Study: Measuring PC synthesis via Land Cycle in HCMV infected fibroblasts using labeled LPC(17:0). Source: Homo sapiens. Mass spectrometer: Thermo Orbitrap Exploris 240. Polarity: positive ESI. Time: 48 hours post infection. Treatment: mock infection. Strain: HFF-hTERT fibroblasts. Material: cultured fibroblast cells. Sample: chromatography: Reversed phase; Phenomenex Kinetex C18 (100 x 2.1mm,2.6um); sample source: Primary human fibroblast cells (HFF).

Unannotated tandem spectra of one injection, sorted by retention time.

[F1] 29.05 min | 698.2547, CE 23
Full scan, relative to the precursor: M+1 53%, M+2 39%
88.9782(100%)
114.0294(73%)
321.2505(89%)
410.3475(69%)
444.3773(72%)
459.9487(94%)

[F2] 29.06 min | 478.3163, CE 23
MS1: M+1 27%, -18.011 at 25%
75.9347(54%)
120.9059(62%)
202.0894(100%)
228.9597(57%)
341.9423(64%)

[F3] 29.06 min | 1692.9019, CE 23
185.9865(68%)
202.0893(100%)
216.2050(57%)
223.9912(62%)
356.9220(62%)
1035.0094(64%)

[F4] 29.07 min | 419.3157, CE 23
87.0052(64%)
108.0997(67%)
202.0892(100%)
409.2441(65%)

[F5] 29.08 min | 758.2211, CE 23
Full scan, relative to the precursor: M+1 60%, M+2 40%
80.9481(6%)
149.0450(10%)
167.0561(8%)
205.8188(6%)
207.8536(5%)
221.0848(18%)
225.0428(6%)
239.0948(19%)
243.9493(5%)
258.1460(5%)
281.0508(33%)
295.1043(11%)
299.0618(100%)
327.3372(6%)
341.0187(9%)
344.9771(7%)
355.0699(43%)
359.0288(33%)
376.1512(5%)
415.0367(44%)
429.0885(61%)
475.8652(5%)
503.1075(54%)
669.5461(5%)

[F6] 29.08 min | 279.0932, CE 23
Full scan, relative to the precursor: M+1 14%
131.1507(4%)
173.0982(5%)
176.0239(4%)
202.0892(8%)
277.1832(4%)
279.0930(100%)

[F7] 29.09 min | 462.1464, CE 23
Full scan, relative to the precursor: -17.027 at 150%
63.9952(87%)
103.9795(73%)
228.9719(100%)
268.1721(75%)
344.6895(74%)
347.9320(71%)

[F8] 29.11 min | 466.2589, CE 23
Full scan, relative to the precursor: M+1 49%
52.0745(22%)
52.8935(22%)
57.0658(19%)
88.9781(21%)
94.0282(19%)
150.8964(21%)
180.2343(21%)
225.7528(24%)
228.9616(100%)
236.9900(21%)
247.8651(22%)
348.0488(20%)
348.4268(19%)
434.7846(20%)

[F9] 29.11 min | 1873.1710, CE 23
577.7171(100%)
665.8023(93%)

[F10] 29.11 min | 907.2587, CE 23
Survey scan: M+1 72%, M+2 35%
97.1178(51%)
202.0892(100%)
341.0189(59%)
355.0694(86%)
369.0440(50%)
430.0967(54%)
725.7372(61%)
794.8860(58%)
820.2889(54%)

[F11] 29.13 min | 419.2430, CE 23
82.9266(58%)
202.0893(100%)
211.1091(59%)
307.1442(52%)
314.3486(60%)
375.1981(50%)

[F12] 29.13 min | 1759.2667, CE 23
199.8084(80%)
251.8654(80%)
393.8719(86%)
1314.0343(100%)

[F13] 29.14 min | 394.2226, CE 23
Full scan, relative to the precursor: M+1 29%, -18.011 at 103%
62.9828(46%)
88.9784(53%)
93.0410(39%)
135.0973(49%)
181.2277(48%)
202.0893(82%)
228.9682(100%)

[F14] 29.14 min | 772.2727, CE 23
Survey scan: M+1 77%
166.0047(25%)
202.0891(49%)
228.9638(100%)
343.0011(25%)
361.2164(25%)
464.6828(26%)
725.6337(25%)

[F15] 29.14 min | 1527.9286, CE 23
203.1690(38%)
228.9688(100%)
255.1751(40%)
289.1238(35%)
362.6184(31%)
366.1547(31%)
1230.8677(32%)

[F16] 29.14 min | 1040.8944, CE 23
127.9513(94%)
394.9409(97%)
460.3858(99%)
884.4785(100%)

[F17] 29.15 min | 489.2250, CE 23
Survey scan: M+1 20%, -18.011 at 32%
90.0409(6%)
120.8753(5%)
164.7973(5%)
489.2246(100%)

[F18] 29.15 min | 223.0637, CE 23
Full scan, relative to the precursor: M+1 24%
74.8836(14%)
80.8906(14%)
126.8773(14%)
174.8633(13%)
205.8766(17%)
223.0637(100%)

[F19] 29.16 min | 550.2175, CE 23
77.9478(92%)
94.0014(93%)
297.7078(93%)
344.2986(100%)
524.1503(86%)

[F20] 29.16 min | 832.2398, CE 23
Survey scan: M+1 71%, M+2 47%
221.0849(17%)
238.0046(8%)
239.0957(13%)
270.1206(8%)
281.0520(14%)
299.0620(31%)
317.1155(8%)
338.8402(8%)
355.0695(100%)
415.0375(26%)
429.0902(22%)
697.7056(8%)

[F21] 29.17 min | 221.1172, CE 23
55.0180(5%)
90.9768(24%)
101.9925(5%)
182.2236(6%)
202.0658(12%)
221.1171(100%)

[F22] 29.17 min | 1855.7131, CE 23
173.5436(45%)
202.0659(100%)
222.1494(53%)
287.0242(54%)
377.4428(58%)
1705.2770(67%)

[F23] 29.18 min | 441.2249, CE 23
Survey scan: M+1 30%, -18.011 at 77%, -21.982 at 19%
69.0575(3%)
81.0619(3%)
119.8533(3%)
396.3410(3%)
441.2244(100%)

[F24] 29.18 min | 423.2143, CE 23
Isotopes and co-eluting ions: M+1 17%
70.0381(7%)
73.0415(7%)
80.0932(8%)
86.0624(8%)
90.0633(7%)
110.1164(8%)
188.9879(9%)
205.0609(8%)
250.0089(8%)
363.7903(26%)
423.2141(100%)

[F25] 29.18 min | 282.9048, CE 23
56.0188(50%)
67.0089(52%)
196.0022(60%)
202.0659(100%)
202.0894(99%)

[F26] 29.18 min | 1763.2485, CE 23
178.4147(16%)
202.0781(100%)
206.0117(16%)
412.7909(16%)
434.4943(17%)
476.2516(20%)
506.0120(17%)
1422.3896(16%)

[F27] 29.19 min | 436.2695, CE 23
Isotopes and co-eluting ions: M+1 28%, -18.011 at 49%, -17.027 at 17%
85.0644(17%)
202.0775(100%)
203.0814(17%)
205.0642(17%)
216.7733(17%)
238.2543(19%)
240.1995(18%)
247.2365(19%)
275.1775(17%)
304.9227(20%)

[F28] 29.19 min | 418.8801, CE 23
70.8849(18%)
109.1309(16%)
128.9451(15%)
132.9758(16%)
202.0780(100%)

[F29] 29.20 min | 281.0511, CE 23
85.9126(16%)
96.1097(18%)
98.0968(24%)
163.9653(17%)
202.0782(100%)
228.9706(22%)
232.1357(17%)
281.0518(63%)

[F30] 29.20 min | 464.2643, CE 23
93.9889(19%)
100.8826(24%)
147.1638(25%)
202.0781(100%)
219.8657(20%)
365.3577(21%)
456.1749(21%)

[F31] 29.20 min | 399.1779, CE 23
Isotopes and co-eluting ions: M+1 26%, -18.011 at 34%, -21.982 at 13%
67.9820(2%)
104.0765(2%)
179.1025(2%)
185.8228(2%)
202.0775(10%)
263.2756(2%)
313.2834(2%)
324.3931(2%)
385.7707(2%)
399.1776(100%)

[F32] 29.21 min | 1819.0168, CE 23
202.0778(100%)
203.0815(23%)
270.7399(15%)
310.9772(15%)
577.0668(17%)
588.9814(18%)
1373.8442(18%)
1379.3357(17%)
1755.4542(21%)

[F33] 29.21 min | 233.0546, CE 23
61.9979(13%)
77.9743(13%)
97.8672(17%)
119.0016(13%)
185.7952(12%)
202.0779(94%)
233.0548(100%)

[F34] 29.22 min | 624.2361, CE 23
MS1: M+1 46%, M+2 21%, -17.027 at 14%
76.8762(15%)
107.0878(17%)
202.0775(100%)
228.9646(20%)
238.2255(14%)
284.7599(17%)
293.3413(16%)
308.3127(15%)
556.0684(17%)

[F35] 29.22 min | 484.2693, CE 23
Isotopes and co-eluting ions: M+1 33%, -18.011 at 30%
61.9289(17%)
77.9122(18%)
100.0590(17%)
104.0330(19%)
175.0130(17%)
202.0774(100%)
228.9596(17%)
369.4250(20%)
403.2600(17%)
405.7035(16%)
462.7740(16%)
484.2754(46%)

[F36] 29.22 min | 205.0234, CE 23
76.0317(9%)
88.9781(15%)
136.9969(11%)
148.1867(9%)
202.0780(59%)
205.0234(100%)

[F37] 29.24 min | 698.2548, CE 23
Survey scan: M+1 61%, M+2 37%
80.9481(76%)
87.9724(73%)
97.0459(77%)
107.0937(80%)
142.8831(72%)
154.0346(84%)
186.0182(92%)
228.9662(99%)
295.1534(74%)
298.7997(78%)
337.9145(76%)
369.1213(100%)
400.7742(77%)
624.4553(95%)
683.2429(95%)

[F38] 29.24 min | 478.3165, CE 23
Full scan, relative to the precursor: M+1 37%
53.3549(68%)
63.0401(71%)
112.7694(68%)
133.6481(63%)
143.0984(67%)
193.2024(100%)
212.3247(72%)
217.3149(70%)

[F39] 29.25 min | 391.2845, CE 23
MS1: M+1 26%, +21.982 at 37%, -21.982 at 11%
54.5753(67%)
56.3247(74%)
59.8140(95%)
60.6323(73%)
72.1717(73%)
90.1133(87%)
92.1900(98%)
103.6269(79%)
122.2792(88%)
122.3648(72%)
164.3512(69%)
214.3429(71%)
228.9618(100%)
386.6533(85%)

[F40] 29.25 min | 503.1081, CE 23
85.0994(26%)
92.0236(32%)
131.8979(28%)
232.8202(27%)
281.0508(54%)
289.8706(28%)
299.0622(83%)
346.2347(27%)
359.0292(35%)
415.0368(100%)
487.1562(35%)
